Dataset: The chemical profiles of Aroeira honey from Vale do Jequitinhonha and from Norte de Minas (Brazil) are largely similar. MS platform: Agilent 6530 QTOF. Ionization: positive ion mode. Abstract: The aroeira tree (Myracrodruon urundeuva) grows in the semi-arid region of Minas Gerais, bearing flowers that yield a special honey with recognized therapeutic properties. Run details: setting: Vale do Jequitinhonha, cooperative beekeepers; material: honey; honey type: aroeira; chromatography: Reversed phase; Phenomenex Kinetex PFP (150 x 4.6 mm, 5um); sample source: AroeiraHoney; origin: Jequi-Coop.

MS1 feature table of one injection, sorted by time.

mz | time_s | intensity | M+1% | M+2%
140.956 | 262 | 1.6e3 | - | -
271.264 | 263 | 1.1e3 | - | -
339.128 | 263 | 3.6e3 | - | -
441.802 | 263 | 1.2e3 | 37 | -
105.034 | 263 | 1.1e3 | - | -
133.929 | 265 | 1.6e3 | - | -
219.051 | 265 | 1.1e3 | - | -
174.992 | 265 | 1.3e3 | - | -
179.071 | 265 | 1.1e3 | - | -
350.084 | 265 | 1.1e3 | - | -
137.964 | 266 | 1.4e3 | - | -
198.932 | 266 | 1.1e3 | - | -
279.160 | 266 | 1.8e3 | - | -
166.960 | 266 | 1.4e3 | - | -
104.010 | 267 | 1.4e3 | - | -
100.955 | 267 | 1.1e3 | - | -
219.047 | 267 | 1.2e3 | - | -
112.996 | 267 | 1.1e3 | - | -
133.926 | 268 | 1.6e3 | - | -
120.954 | 268 | 2.3e3 | - | -
140.957 | 268 | 1.6e3 | - | -
112.956 | 268 | 1.5e3 | - | -
365.106 | 269 | 1.2e3 | - | -
126.056 | 270 | 1.2e3 | - | -
132.102 | 272 | 2.2e3 | - | -
161.063 | 272 | 1.2e3 | - | -
114.950 | 272 | 1.2e3 | - | -
157.007 | 272 | 1.3e3 | - | -
248.147 | 273 | 1.1e3 | - | -
149.059 | 274 | 1.6e3 | - | -
134.893 | 274 | 1.5e3 | - | -
382.148 | 274 | 1.1e3 | - | -
122.097 | 274 | 1.9e3 | - | -
329.174 | 274 | 1.5e3 | 25 | -
140.956 | 275 | 1.9e3 | - | -
229.155 | 275 | 3.6e3 | - | -
392.288 | 275 | 1.2e3 | - | -
365.104 | 275 | 1.2e3 | - | -
140.986 | 276 | 1.2e3 | - | -
295.158 | 277 | 1.1e3 | - | -
316.995 | 279 | 1.4e3 | - | -
119.036 | 280 | 1.8e3 | - | -
122.966 | 280 | 1.8e3 | - | -
109.943 | 281 | 1.5e3 | - | -
125.929 | 281 | 1.4e3 | - | -
141.002 | 282 | 1.4e3 | - | -
265.022 | 282 | 1.4e3 | - | -
182.080 | 283 | 1.1e3 | - | -
161.062 | 284 | 1.8e3 | - | -
298.128 | 284 | 1.5e3 | - | -
278.151 | 284 | 1.2e3 | - | -
140.957 | 285 | 1.9e3 | - | -
140.961 | 285 | 1.5e3 | - | -
329.174 | 285 | 1.3e3 | - | -
276.193 | 287 | 2.4e3 | - | -
158.997 | 287 | 1.4e3 | - | -
269.105 | 287 | 1.1e3 | - | -
248.150 | 287 | 2.4e3 | - | -
144.102 | 288 | 1.7e3 | - | -
118.920 | 288 | 5.1e3 | - | -
152.903 | 289 | 2.0e3 | - | -
316.139 | 289 | 1.3e3 | - | -
309.117 | 289 | 1.5e3 | - | -
265.025 | 290 | 1.6e3 | - | -
128.048 | 290 | 1.1e3 | - | -
237.087 | 291 | 3.4e3 | 27 | -
110.009 | 291 | 1.6e3 | - | -
219.076 | 291 | 1.5e3 | - | -
308.114 | 291 | 4.1e3 | - | -
148.041 | 291 | 1.3e3 | - | -
126.951 | 291 | 1.2e3 | - | -
441.298 | 292 | 1.3e3 | - | -
244.942 | 292 | 1.7e3 | - | -
232.134 | 294 | 3.3e3 | - | -
280.119 | 294 | 2.8e3 | - | -
265.024 | 295 | 1.3e3 | - | -
219.048 | 296 | 1.6e3 | - | -
132.102 | 296 | 3.5e3 | - | -
194.083 | 296 | 1.1e3 | - | -
366.116 | 297 | 3.3e3 | - | -
311.116 | 297 | 1.1e3 | - | -
297.241 | 298 | 1.4e3 | - | -
174.123 | 298 | 1.1e3 | - | -
125.049 | 298 | 1.1e3 | - | -
226.045 | 299 | 1.6e3 | - | -
165.092 | 299 | 1.4e3 | - | -
346.139 | 299 | 1.1e3 | - | -
365.107 | 299 | 2.6e3 | - | -
137.060 | 300 | 4.4e3 | - | -
282.134 | 300 | 3.7e3 | 31 | -
109.065 | 300 | 3.1e3 | - | -
220.029 | 300 | 2.0e3 | - | -
204.062 | 300 | 1.4e3 | - | -
329.085 | 300 | 5.1e3 | - | -
107.050 | 300 | 3.3e3 | 12 | -
118.066 | 300 | 2.9e3 | - | -
103.055 | 300 | 2.3e3 | - | -
300.145 | 301 | 2.7e3 | - | -
271.979 | 301 | 1.2e3 | - | -
100.957 | 301 | 1.9e3 | - | -
122.024 | 302 | 1.7e3 | - | -
275.111 | 303 | 2.3e3 | - | -
255.269 | 303 | 1.1e3 | - | -
104.009 | 303 | 1.3e3 | - | -
109.945 | 304 | 1.4e3 | - | -
140.960 | 304 | 1.5e3 | - | -
314.093 | 304 | 1.4e3 | - | -
167.033 | 304 | 1.1e3 | - | -
248.150 | 305 | 3.3e3 | 18 | -
141.001 | 305 | 1.3e3 | - | -
265.024 | 306 | 1.8e3 | - | -
143.034 | 307 | 1.7e3 | - | -
175.919 | 307 | 1.3e3 | - | -
126.969 | 307 | 1.1e3 | - | -
122.056 | 307 | 1.3e3 | - | -
329.172 | 307 | 1.2e3 | - | -
316.138 | 308 | 2.1e3 | - | -
231.141 | 308 | 1.3e3 | - | -
329.174 | 308 | 1.3e3 | - | -
295.159 | 310 | 3.0e3 | - | -
137.965 | 310 | 1.4e3 | - | -
111.046 | 311 | 1.3e3 | - | -
152.982 | 312 | 1.4e3 | - | -
506.187 | 312 | 2.9e3 | - | -
114.949 | 313 | 1.1e3 | - | -
189.066 | 314 | 1.4e3 | - | -
296.113 | 316 | 1.3e3 | - | -
136.063 | 316 | 1.3e3 | - | -
297.238 | 317 | 1.1e3 | - | -
150.092 | 317 | 1.8e3 | - | -
382.146 | 317 | 1.1e3 | - | -
175.087 | 318 | 2.1e3 | - | -
134.892 | 318 | 1.4e3 | - | -
127.073 | 318 | 1.2e3 | - | -
129.102 | 318 | 1.1e3 | - | -
134.894 | 319 | 2.0e3 | - | -
158.060 | 319 | 2.0e3 | - | -
132.045 | 319 | 1.2e3 | - | -
130.066 | 319 | 1.6e3 | - | -
149.060 | 320 | 1.5e3 | - | -
295.161 | 320 | 1.4e3 | - | -
414.271 | 321 | 1.3e3 | - | -
167.035 | 322 | 1.4e3 | - | -
160.076 | 322 | 1.1e3 | - | -
125.024 | 322 | 1.5e3 | - | -
393.301 | 322 | 1.3e3 | - | -
106.972 | 322 | 1.1e3 | - | -
241.945 | 323 | 2.7e3 | - | -
284.150 | 323 | 1.6e3 | - | -
207.032 | 323 | 1.1e3 | - | -
141.002 | 323 | 1.1e3 | - | -
244.942 | 324 | 2.1e3 | - | -
441.802 | 324 | 1.3e3 | - | -
161.065 | 324 | 1.2e3 | - | -
456.208 | 324 | 2.6e3 | 24 | -
219.047 | 324 | 1.3e3 | - | -
438.197 | 324 | 1.2e3 | - | -
241.155 | 325 | 2.8e3 | - | -
178.097 | 325 | 2.1e3 | - | -
233.157 | 325 | 1.4e3 | - | -
128.049 | 325 | 2.1e3 | - | -
219.077 | 325 | 1.1e3 | - | -
237.088 | 326 | 3.7e3 | - | -
118.066 | 326 | 1.4e3 | - | -
259.071 | 326 | 1.4e3 | - | -
148.040 | 326 | 1.2e3 | - | -
182.996 | 327 | 1.2e3 | - | -
419.316 | 327 | 1.1e3 | - | -
152.979 | 327 | 1.4e3 | - | -
279.162 | 328 | 1.7e3 | - | -
114.949 | 328 | 1.1e3 | - | -
161.061 | 328 | 1.3e3 | - | -
329.085 | 329 | 1.2e3 | - | -
194.083 | 329 | 1.2e3 | - | -
112.956 | 330 | 1.8e3 | - | -
312.145 | 330 | 1.5e3 | - | -
233.137 | 330 | 1.2e3 | - | -
122.055 | 330 | 1.1e3 | - | -
263.102 | 332 | 1.6e3 | - | -
153.058 | 332 | 1.1e3 | - | -
122.097 | 332 | 2.5e3 | - | -
405.129 | 333 | 1.8e3 | - | -
306.083 | 333 | 1.6e3 | - | -
203.081 | 333 | 1.6e3 | - | -
365.106 | 333 | 1.3e3 | - | -
291.070 | 333 | 2.1e3 | - | -
315.158 | 333 | 1.4e3 | - | -
221.092 | 334 | 1.7e3 | - | -
193.931 | 334 | 1.2e3 | - | -
159.027 | 334 | 1.2e3 | - | -
412.219 | 334 | 1.1e3 | - | -
216.124 | 334 | 1.1e3 | - | -
102.128 | 335 | 2.2e3 | - | -
152.981 | 335 | 1.5e3 | - | -
141.004 | 335 | 1.1e3 | - | -
124.040 | 336 | 1.5e3 | - | -
154.975 | 336 | 1.3e3 | - | -
326.123 | 336 | 1.1e3 | - | -
170.996 | 336 | 1.3e3 | - | -
162.103 | 337 | 4.9e3 | 21 | -
144.066 | 337 | 1.8e3 | - | -
138.054 | 337 | 1.4e3 | - | -
152.106 | 337 | 1.2e3 | - | -
110.071 | 337 | 1.6e3 | - | -
167.034 | 337 | 1.4e3 | - | -
254.995 | 337 | 1.2e3 | - | -
103.054 | 338 | 3.0e3 | - | -
138.964 | 338 | 1.5e3 | - | -
320.118 | 338 | 1.5e3 | - | -
118.066 | 339 | 1.6e3 | - | -
141.958 | 339 | 1.3e3 | - | -
207.034 | 339 | 1.1e3 | - | -
275.110 | 340 | 1.7e3 | - | -
113.059 | 340 | 1.1e3 | - | -
320.113 | 340 | 2.8e3 | - | -
339.155 | 341 | 2.0e3 | - | -
127.073 | 341 | 1.3e3 | - | -
229.059 | 341 | 1.9e3 | - | -
149.060 | 341 | 1.6e3 | - | -
294.154 | 342 | 1.1e3 | - | -
279.160 | 343 | 1.5e3 | - | -
130.065 | 343 | 2.2e3 | - | -
231.079 | 343 | 2.1e3 | - | -
128.050 | 343 | 1.1e3 | - | -
231.076 | 344 | 2.2e3 | - | -
175.087 | 344 | 1.3e3 | - | -
234.151 | 344 | 1.1e3 | - | -
478.389 | 345 | 2.6e3 | 37 | -
139.007 | 346 | 1.2e3 | - | -
136.061 | 346 | 1.2e3 | - | -
270.134 | 347 | 2.0e3 | - | -
315.155 | 348 | 1.5e3 | - | -
126.968 | 348 | 1.2e3 | - | -
100.933 | 349 | 2.1e3 | - | -
254.139 | 350 | 1.8e3 | - | -
299.115 | 350 | 1.3e3 | - | -
134.060 | 350 | 1.1e3 | - | -
186.970 | 350 | 1.2e3 | - | -
241.105 | 351 | 2.3e3 | - | -
303.146 | 351 | 1.2e3 | - | -
133.064 | 351 | 1.1e3 | - | -
232.202 | 352 | 1.5e3 | - | -
152.983 | 352 | 1.4e3 | - | -
245.079 | 352 | 1.2e3 | - | -
167.034 | 352 | 1.2e3 | - | -
322.130 | 353 | 4.4e3 | - | -
279.159 | 353 | 1.6e3 | - | -
262.110 | 353 | 1.4e3 | - | -
134.941 | 353 | 1.2e3 | - | -
178.123 | 353 | 1.1e3 | - | -
339.156 | 354 | 4.4e3 | - | -
166.958 | 354 | 1.6e3 | - | -
144.102 | 354 | 1.2e3 | - | -
109.944 | 354 | 2.0e3 | - | -
441.801 | 354 | 1.4e3 | - | -
107.068 | 354 | 1.1e3 | - | -
106.973 | 354 | 1.1e3 | - | -
122.968 | 355 | 1.8e3 | - | -
543.184 | 355 | 1.1e3 | 49 | -
122.097 | 355 | 3.5e3 | - | -
121.029 | 355 | 3.4e3 | - | -
149.059 | 355 | 2.2e3 | - | -
105.070 | 355 | 1.1e3 | - | -
263.094 | 356 | 1.7e3 | - | -
255.267 | 356 | 1.4e3 | - | -
381.145 | 356 | 3.8e3 | - | -
315.158 | 356 | 2.0e3 | - | -
351.119 | 356 | 1.5e3 | - | -
130.066 | 356 | 1.4e3 | - | -
132.046 | 356 | 1.3e3 | - | -
383.146 | 357 | 4.5e3 | 24 | -
329.174 | 357 | 2.0e3 | - | -
165.054 | 357 | 1.8e3 | - | -
393.301 | 357 | 1.2e3 | - | -
292.122 | 357 | 1.6e3 | - | -
111.045 | 357 | 1.3e3 | - | -
414.267 | 357 | 1.3e3 | - | -
923.012 | 358 | 4.0e3 | - | -
224.129 | 358 | 3.5e3 | - | -
351.116 | 358 | 1.6e3 | - | -
232.196 | 358 | 1.6e3 | - | -
943.989 | 358 | 1.1e3 | - | -
297.240 | 358 | 1.9e3 | - | -
158.997 | 358 | 1.3e3 | - | -
353.304 | 358 | 1.2e3 | - | -
123.117 | 359 | 1.2e3 | - | -
123.047 | 359 | 1.1e3 | - | -
251.168 | 359 | 2.3e3 | - | -
110.071 | 359 | 1.6e3 | - | -
152.980 | 359 | 1.3e3 | - | -
141.003 | 360 | 1.2e3 | - | -
353.171 | 360 | 3.3e3 | - | -
113.962 | 360 | 1.5e3 | - | -
273.187 | 360 | 1.2e3 | - | -
313.090 | 361 | 1.4e3 | - | -
338.124 | 361 | 1.2e3 | - | -
128.951 | 361 | 3.4e3 | - | -
170.995 | 361 | 1.4e3 | - | -
123.053 | 362 | 1.1e3 | - | -
265.023 | 362 | 1.5e3 | - | -
266.102 | 362 | 1.3e3 | - | -
322.132 | 362 | 1.3e3 | - | -
414.273 | 362 | 1.3e3 | - | -
382.149 | 363 | 1.2e3 | - | -
303.150 | 363 | 1.1e3 | - | -
393.297 | 363 | 1.5e3 | 38 | -
158.060 | 364 | 1.4e3 | - | -
120.954 | 365 | 1.6e3 | - | -
493.182 | 365 | 1.1e3 | - | -
511.191 | 365 | 2.8e3 | 28 | -
135.044 | 365 | 1.6e3 | - | -
126.967 | 365 | 1.1e3 | - | -
149.058 | 366 | 1.6e3 | - | -
308.112 | 366 | 1.6e3 | - | -
141.003 | 366 | 1.2e3 | - | -
105.034 | 367 | 1.1e3 | - | -
133.928 | 368 | 2.3e3 | - | -
136.061 | 368 | 2.3e3 | - | -
170.996 | 368 | 1.3e3 | - | -
100.932 | 369 | 1.4e3 | - | -
490.192 | 369 | 2.9e3 | 35 | -
161.060 | 369 | 1.6e3 | - | -
365.107 | 369 | 1.3e3 | - | -
303.147 | 369 | 1.1e3 | - | -
150.078 | 370 | 1.7e3 | - | -
282.121 | 370 | 3.1e3 | - | -
311.075 | 370 | 1.9e3 | - | -
313.091 | 370 | 1.6e3 | - | -
414.269 | 370 | 1.4e3 | 37 | -
216.122 | 370 | 1.2e3 | - | -
365.135 | 371 | 2.6e3 | - | -
347.128 | 371 | 1.2e3 | - | -
194.118 | 372 | 3.5e3 | 19 | -
107.050 | 372 | 1.9e3 | - | -
134.893 | 372 | 1.3e3 | - | -
173.072 | 373 | 4.2e3 | 15 | -
318.155 | 373 | 2.0e3 | 28 | -
279.161 | 373 | 1.7e3 | - | -
412.217 | 373 | 1.5e3 | - | -
149.061 | 373 | 1.5e3 | - | -
234.154 | 373 | 1.4e3 | - | -
140.960 | 373 | 1.2e3 | - | -
127.073 | 373 | 1.2e3 | - | -
131.930 | 374 | 4.0e3 | - | -
240.943 | 374 | 2.6e3 | - | -
365.112 | 374 | 1.5e3 | - | -
179.072 | 374 | 1.1e3 | - | -
351.121 | 375 | 3.5e3 | 15 | -
220.098 | 375 | 2.3e3 | - | -
174.090 | 375 | 2.1e3 | - | -
120.909 | 375 | 1.1e3 | - | -
246.113 | 375 | 4.4e3 | - | -
274.107 | 375 | 2.4e3 | - | -
166.087 | 375 | 1.8e3 | - | -
244.097 | 376 | 2.4e3 | - | -
142.066 | 376 | 1.1e3 | - | -
119.049 | 376 | 1.1e3 | - | -
158.060 | 377 | 1.3e3 | - | -
320.112 | 377 | 1.3e3 | - | -
117.057 | 377 | 1.1e3 | - | -
143.072 | 377 | 2.9e3 | - | -
131.071 | 377 | 1.7e3 | - | -
136.075 | 377 | 1.4e3 | - | -
323.126 | 378 | 2.1e3 | - | -
115.054 | 378 | 1.5e3 | - | -
265.124 | 378 | 1.1e3 | - | -
149.059 | 378 | 1.6e3 | - | -
233.154 | 378 | 1.4e3 | - | -
134.893 | 378 | 1.1e3 | - | -
232.096 | 379 | 1.5e3 | - | -
131.073 | 379 | 1.1e3 | - | -
138.964 | 379 | 1.9e3 | - | -
111.045 | 380 | 1.4e3 | - | -
162.131 | 380 | 1.3e3 | - | -
154.976 | 380 | 1.1e3 | - | -
159.090 | 380 | 1.1e3 | - | -
339.156 | 381 | 2.8e3 | - | -
100.933 | 381 | 2.1e3 | - | -
112.956 | 381 | 2.0e3 | - | -
414.273 | 381 | 1.1e3 | - | -
161.061 | 382 | 1.6e3 | - | -
166.960 | 382 | 1.3e3 | - | -
196.130 | 382 | 1.1e3 | - | -
311.074 | 383 | 4.6e3 | 18 | -
152.981 | 383 | 1.9e3 | - | -
232.134 | 384 | 2.5e3 | - | -
232.099 | 384 | 1.5e3 | - | -
158.060 | 386 | 1.5e3 | - | -
350.083 | 386 | 1.7e3 | - | -
393.300 | 386 | 1.3e3 | - | -
193.929 | 386 | 1.2e3 | - | -
240.123 | 386 | 1.2e3 | - | -
167.072 | 386 | 1.1e3 | - | -
250.168 | 387 | 1.4e3 | - | -
140.954 | 387 | 1.3e3 | - | -
414.269 | 387 | 1.1e3 | - | -
136.075 | 388 | 1.6e3 | - | -
311.074 | 389 | 2.5e3 | - | -
146.060 | 389 | 1.2e3 | - | -
319.127 | 389 | 1.2e3 | - | -
